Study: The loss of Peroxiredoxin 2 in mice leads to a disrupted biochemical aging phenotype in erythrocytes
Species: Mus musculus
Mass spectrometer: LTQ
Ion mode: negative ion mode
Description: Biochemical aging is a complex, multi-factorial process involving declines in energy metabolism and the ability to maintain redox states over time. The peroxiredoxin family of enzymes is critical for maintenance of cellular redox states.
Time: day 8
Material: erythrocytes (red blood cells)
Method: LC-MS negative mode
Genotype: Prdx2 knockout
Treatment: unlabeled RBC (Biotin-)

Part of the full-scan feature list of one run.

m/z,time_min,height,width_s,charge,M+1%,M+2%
251.0,1.10,2.6e3,4,-,-,-
302.2,1.10,2.5e3,5,-,-,-
240.2,1.10,1.2e3,2,-,-,-
197.0,1.11,8.0e3,3,-,-,-
167.1,1.11,7.5e3,3,-,-,-
341.1,1.11,1.5e3,3,-,-,-
334.8,1.11,1.2e3,5,-,-,-
338.1,1.11,6.2e3,2,1,28,-
196.3,1.11,3.2e3,4,-,-,-
215.1,1.11,2.5e3,7,-,-,-
235.0,1.11,2.3e3,5,-,-,-
325.1,1.11,2.2e3,3,-,-,-
250.5,1.11,2.0e3,3,-,-,-
148.2,1.12,7.9e3,3,-,-,-
662.9,1.12,1.3e3,2,-,-,-
337.5,1.12,1.2e3,2,-,-,-
299.4,1.12,1.1e3,4,-,-,-
514.9,1.12,9.5e2,4,-,-,-
271.2,1.13,1.5e3,6,-,-,-
320.6,1.14,1.0e3,3,-,-,-
423.0,1.15,3.5e3,2,1,14,16
272.3,1.15,9.6e2,9,-,-,-
266.7,1.17,1.1e3,4,-,-,-
344.9,1.18,1.2e3,2,-,-,-
378.1,1.19,2.3e3,3,1,36,-
360.2,1.19,1.8e3,2,-,-,-
316.5,1.20,1.0e3,10,-,-,-
144.3,1.21,3.5e3,41,-,-,-
307.1,1.21,1.1e3,3,-,-,-
187.1,1.21,5.4e3,3,-,-,-
355.0,1.22,1.8e3,3,-,-,-
351.5,1.22,1.1e3,2,-,-,-
252.2,1.23,1.4e3,5,-,-,-
359.1,1.23,9.5e2,2,-,-,-
320.3,1.24,3.1e3,1,-,-,-
216.1,1.24,9.4e2,6,-,-,-
180.1,1.26,4.9e3,2,-,-,-
533.1,1.26,1.2e3,3,-,-,-
316.1,1.26,1.2e3,3,-,-,-
326.1,1.27,2.2e3,2,-,-,-
